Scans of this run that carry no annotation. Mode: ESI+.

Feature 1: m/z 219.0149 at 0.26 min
**≤ 15 %** 80.941, 83.035, 116.044, 144.099, 149.997, 150.018, 172.057, 199.007
**15–50 %** 85.023, 160.028, 161.007
**> 50 %** 82.940, 90.973, 162.043

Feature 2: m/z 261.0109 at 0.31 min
**≤ 15 %** 114.066, 120.077, 130.088, 132.102, 135.003, 166.086, 204.047
**15–50 %** 82.944
**> 50 %** 80.948, 203.052

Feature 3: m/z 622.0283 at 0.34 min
**≤ 15 %** 96.922, 135.003, 149.015, 162.052, 164.922, 203.054, 210.052, 212.914, 223.934, 228.906, 229.923, 258.815, 540.000
**> 50 %** 622.031

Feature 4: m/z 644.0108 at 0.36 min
**≤ 15 %** 135.002, 164.920, 165.014, 191.040, 200.046, 204.064, 234.979, 271.963, 280.093, 364.918, 432.692
**15–50 %** 176.063, 203.052
**> 50 %** 644.014

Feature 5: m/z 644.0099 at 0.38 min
**≤ 15 %** 134.999, 149.015, 164.920, 174.022, 191.039, 226.042, 234.987, 249.058, 250.067, 254.818, 290.948
**15–50 %** 176.064, 203.054
**> 50 %** 644.010

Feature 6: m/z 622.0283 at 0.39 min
**≤ 15 %** 149.016, 203.052, 227.923, 246.922, 267.939, 274.931, 289.943, 311.945, 331.957, 393.974, 477.988, 540.006, 558.013
**> 50 %** 622.029

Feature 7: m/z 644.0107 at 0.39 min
**≤ 15 %** 164.920, 174.020, 176.061, 188.071, 203.017, 222.879, 234.976, 291.929, 293.974, 379.041, 402.070, 406.962
**15–50 %** 203.053
**> 50 %** 644.008

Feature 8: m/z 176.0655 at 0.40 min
**≤ 15 %** 82.024, 82.945, 84.963, 100.991, 101.022, 112.074, 116.067, 128.990, 130.033, 130.103, 132.021, 157.106
**15–50 %** 83.021
**> 50 %** 176.067

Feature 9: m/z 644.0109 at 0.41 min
**≤ 15 %** 80.947, 176.066, 191.041, 191.078, 219.021, 249.060, 302.128, 308.883, 351.938, 363.953, 376.907, 598.937
**15–50 %** 203.052
**> 50 %** 644.010

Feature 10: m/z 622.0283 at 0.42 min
**≤ 15 %** 164.921, 185.951, 212.914, 227.928, 229.921, 246.923, 258.814, 287.947, 290.927, 475.993, 477.991, 540.006, 558.018
**> 50 %** 622.029

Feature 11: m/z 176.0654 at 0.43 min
**≤ 15 %** 82.031, 83.068, 113.069, 116.069, 116.997, 118.086, 132.991, 135.004
**15–50 %** 83.021, 130.098, 159.074
**> 50 %** 176.067

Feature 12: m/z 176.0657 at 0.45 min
**≤ 15 %** 80.946, 115.038, 116.073, 130.042, 130.096, 151.945, 159.081, 164.031
**15–50 %** 82.028, 83.021, 84.959, 133.926, 158.090
**> 50 %** 176.067

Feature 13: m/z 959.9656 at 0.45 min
**≤ 15 %** 250.960, 280.091, 334.887, 480.850, 565.954, 921.978, 932.796
**15–50 %** 176.059, 257.988, 610.860, 661.649, 922.028, 959.953
**> 50 %** 203.053

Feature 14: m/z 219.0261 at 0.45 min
**15–50 %** 81.926, 84.961, 85.025, 127.036, 140.072, 156.984, 158.060, 177.063
**> 50 %** 88.909, 132.042, 132.100, 145.036, 159.064, 172.094

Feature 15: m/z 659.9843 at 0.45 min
**≤ 15 %** 140.900, 191.043, 234.983, 289.046, 312.755, 364.830, 398.871, 458.824, 588.741
**15–50 %** 149.016, 164.924, 176.064, 192.042
**> 50 %** 203.052

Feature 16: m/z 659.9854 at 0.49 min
**15–50 %** 133.984, 142.938, 164.924, 194.045, 222.877, 253.063, 364.025, 376.919, 376.940, 385.049, 404.028, 424.922, 430.840
**> 50 %** 203.052

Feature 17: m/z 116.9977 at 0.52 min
**≤ 15 %** 75.989, 81.034, 97.957
**> 50 %** 116.997

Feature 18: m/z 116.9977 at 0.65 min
**≤ 15 %** 99.042, 101.058, 115.035
**> 50 %** 116.998

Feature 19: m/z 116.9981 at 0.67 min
**≤ 15 %** 75.027
**15–50 %** 91.042, 112.011
**> 50 %** 116.999

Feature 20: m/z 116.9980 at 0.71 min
**≤ 15 %** 93.998
**15–50 %** 88.931, 99.047, 103.005, 106.939
**> 50 %** 116.998

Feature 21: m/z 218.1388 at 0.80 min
**≤ 15 %** 124.036, 134.955, 146.975, 186.127
**15–50 %** 84.960, 110.014, 141.958, 145.011, 159.063, 160.985, 175.084, 177.030
**> 50 %** 85.028, 218.140

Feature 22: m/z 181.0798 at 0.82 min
**≤ 15 %** 100.944, 108.906, 113.966, 120.937, 136.072, 148.043, 157.971, 165.037
**15–50 %** 97.968, 123.042, 165.056, 181.081
**> 50 %** 141.959, 159.970

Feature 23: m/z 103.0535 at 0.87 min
**≤ 15 %** 81.033, 84.082, 85.028
**15–50 %** 84.960
**> 50 %** 103.055

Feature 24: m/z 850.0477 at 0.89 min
**≤ 15 %** 199.101
**15–50 %** 83.017, 226.917, 245.941, 248.912, 250.916, 289.065, 374.952, 504.875, 584.836, 626.955, 675.984, 808.992
**> 50 %** 808.000

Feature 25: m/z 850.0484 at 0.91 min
**≤ 15 %** 167.854, 203.052, 244.923, 277.920, 299.926, 344.945, 411.944, 440.000, 491.449, 533.977, 622.892
**15–50 %** 248.916, 808.997
**> 50 %** 808.002

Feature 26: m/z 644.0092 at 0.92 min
**≤ 15 %** 190.901
**15–50 %** 150.971, 184.067, 210.019, 226.022, 314.018, 348.962, 382.055, 404.940, 439.025, 450.883, 483.146, 571.982
**> 50 %** 644.003

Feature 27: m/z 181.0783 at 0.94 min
**15–50 %** 86.935, 89.937, 95.048, 97.969, 111.971, 118.941, 136.075, 147.045, 148.974, 157.973, 165.058
**> 50 %** 113.964, 141.959, 159.967

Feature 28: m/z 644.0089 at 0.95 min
**≤ 15 %** 218.964, 250.065, 299.061, 340.836, 386.866, 446.794, 503.467, 603.886
**15–50 %** 183.108, 249.061, 275.018, 351.106, 459.497
**> 50 %** 644.005

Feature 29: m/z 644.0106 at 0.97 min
**≤ 15 %** 272.843, 564.082, 603.087
**15–50 %** 203.056, 255.954, 332.942, 386.930, 417.923, 427.811, 464.790, 502.992, 516.989, 537.223
**> 50 %** 644.010

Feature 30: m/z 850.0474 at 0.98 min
**≤ 15 %** 143.028, 227.089, 241.949, 335.151, 372.892, 417.186, 567.108, 639.138, 771.033, 775.296, 807.927
**15–50 %** 249.057, 850.043
**> 50 %** 808.001

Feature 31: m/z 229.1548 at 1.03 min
**> 50 %** 84.959, 125.095, 125.981, 131.103, 142.087, 151.889, 158.057, 159.968, 161.014, 163.007, 170.082, 207.016, 210.908, 219.069

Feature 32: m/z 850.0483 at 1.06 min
**≤ 15 %** 269.926, 336.107, 338.925, 563.979, 570.516, 583.985, 610.007, 655.966, 720.980, 726.002, 807.242, 808.977, 809.019
**> 50 %** 808.000

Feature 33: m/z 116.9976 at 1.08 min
**15–50 %** 98.060
**> 50 %** 81.033, 99.042, 116.999

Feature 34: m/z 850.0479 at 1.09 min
**≤ 15 %** 227.060, 238.952, 245.201, 304.800, 309.061, 465.541, 471.864, 535.904, 635.998, 774.850, 789.988, 809.002, 824.994
**> 50 %** 808.005

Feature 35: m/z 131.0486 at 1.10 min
**≤ 15 %** 102.971, 116.854
**15–50 %** 84.959, 93.997, 97.990, 102.000, 104.003, 110.027, 110.974, 112.011, 131.048
**> 50 %** 86.096, 103.055

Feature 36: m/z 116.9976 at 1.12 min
**15–50 %** 100.023
**> 50 %** 116.998

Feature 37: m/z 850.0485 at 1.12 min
**≤ 15 %** 215.960, 230.059, 319.931, 364.885, 437.780, 478.741, 490.425, 541.557, 635.796, 807.783, 850.043
**15–50 %** 228.921, 808.997
**> 50 %** 808.001

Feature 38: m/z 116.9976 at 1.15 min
**15–50 %** 82.018, 85.943, 88.048, 98.062
**> 50 %** 116.996

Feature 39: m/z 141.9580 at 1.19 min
**15–50 %** 83.020, 84.955, 94.003, 95.018, 99.082, 106.943, 109.008, 112.954, 125.058, 130.967, 131.020, 131.997
**> 50 %** 97.967, 113.965

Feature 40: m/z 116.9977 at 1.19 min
**> 50 %** 96.995, 116.997

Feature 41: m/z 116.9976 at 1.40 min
**15–50 %** 84.995
**> 50 %** 116.999

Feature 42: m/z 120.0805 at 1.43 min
**≤ 15 %** 84.960, 92.048, 96.994, 101.115, 102.971, 115.018
**15–50 %** 79.050, 118.082
**> 50 %** 120.079

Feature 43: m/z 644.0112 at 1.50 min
**≤ 15 %** 211.884, 218.976, 425.049, 469.440, 495.213, 542.896
**15–50 %** 189.010, 261.811, 296.957, 305.116, 335.167, 365.019, 527.014
**> 50 %** 644.017

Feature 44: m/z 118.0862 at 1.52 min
**≤ 15 %** 116.970, 116.991, 117.065, 117.998
**15–50 %** 118.066
**> 50 %** 118.087

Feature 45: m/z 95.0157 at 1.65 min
**≤ 15 %** 95.067
**> 50 %** 95.016

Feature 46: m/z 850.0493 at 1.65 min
**≤ 15 %** 358.842, 385.020, 510.050, 548.990, 560.943, 675.990, 721.983
**15–50 %** 257.985, 299.928, 660.434, 738.886, 809.007, 850.052
**> 50 %** 808.003

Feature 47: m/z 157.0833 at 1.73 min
**≤ 15 %** 97.062
**15–50 %** 101.060, 110.068, 114.021, 122.030, 129.098, 151.003, 152.957
**> 50 %** 132.083, 157.082

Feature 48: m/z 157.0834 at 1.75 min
**≤ 15 %** 87.027, 90.950, 95.966, 110.040, 111.080, 114.982, 128.952, 132.961, 139.064, 140.947, 142.010
**15–50 %** 106.998, 112.111
**> 50 %** 157.080

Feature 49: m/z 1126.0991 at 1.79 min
**≤ 15 %** 147.058, 159.092, 189.073, 217.967, 227.080, 249.059, 677.974, 899.641, 923.028
**15–50 %** 146.061, 206.097, 922.011
**> 50 %** 188.070, 205.096

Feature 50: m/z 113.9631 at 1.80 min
**15–50 %** 79.055, 83.059, 85.064, 86.061, 87.042, 90.947, 95.048, 95.085, 112.009
**> 50 %** 113.963

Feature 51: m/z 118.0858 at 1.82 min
**≤ 15 %** 87.004, 91.050, 96.044, 99.009, 111.984
**> 50 %** 118.084

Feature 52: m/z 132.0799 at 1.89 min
**≤ 15 %** 97.989, 115.053
**15–50 %** 86.096, 113.962, 117.058
**> 50 %** 132.081

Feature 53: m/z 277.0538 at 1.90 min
**≤ 15 %** 158.975, 194.080, 219.052, 222.017
**15–50 %** 97.019, 119.981, 129.027, 134.973, 150.067, 214.062, 275.101
**> 50 %** 141.035, 213.054, 277.058

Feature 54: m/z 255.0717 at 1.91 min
**≤ 15 %** 74.977, 83.048, 85.063, 128.079, 136.060, 159.045, 184.928, 192.070, 213.010, 214.048, 243.177
**15–50 %** 95.050, 127.077
**> 50 %** 191.073

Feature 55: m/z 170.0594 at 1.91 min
**≤ 15 %** 80.985, 84.961, 105.034, 123.115, 128.030, 129.019, 139.114, 144.000, 146.034, 163.098
**15–50 %** 115.054, 137.026
**> 50 %** 170.062

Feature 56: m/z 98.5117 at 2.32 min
**≤ 15 %** 77.998
**15–50 %** 81.033
**> 50 %** 87.003, 96.009

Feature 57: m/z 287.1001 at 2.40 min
**≤ 15 %** 85.067, 105.032, 116.994, 143.881, 181.015, 183.035, 223.063, 226.102, 243.172, 247.225, 262.989, 281.003
**15–50 %** 199.028
**> 50 %** 287.102

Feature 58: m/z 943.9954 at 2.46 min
**≤ 15 %** 323.140, 569.033
**15–50 %** 195.070, 317.966, 329.113, 332.790, 397.992, 409.939, 424.853, 455.039, 500.915, 900.849, 941.971
**> 50 %** 943.990

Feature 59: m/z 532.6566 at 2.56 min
**15–50 %** 98.022, 110.073, 139.048, 181.060, 244.150, 244.973, 245.077, 301.071, 325.142, 337.115, 477.477, 483.982, 507.498
**> 50 %** 217.086

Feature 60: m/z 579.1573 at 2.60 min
**≤ 15 %** 189.123, 191.071, 202.108, 217.001, 248.926, 302.072, 369.193, 370.089, 445.403, 450.189, 493.991, 501.338
**15–50 %** 232.987
**> 50 %** 301.075

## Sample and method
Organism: Homo sapiens
Instrument: maXis 4G
Preparation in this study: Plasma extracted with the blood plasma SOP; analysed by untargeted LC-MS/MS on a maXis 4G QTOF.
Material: blood plasma
Clinical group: healthy
Title: Nobel twin study blood plasma
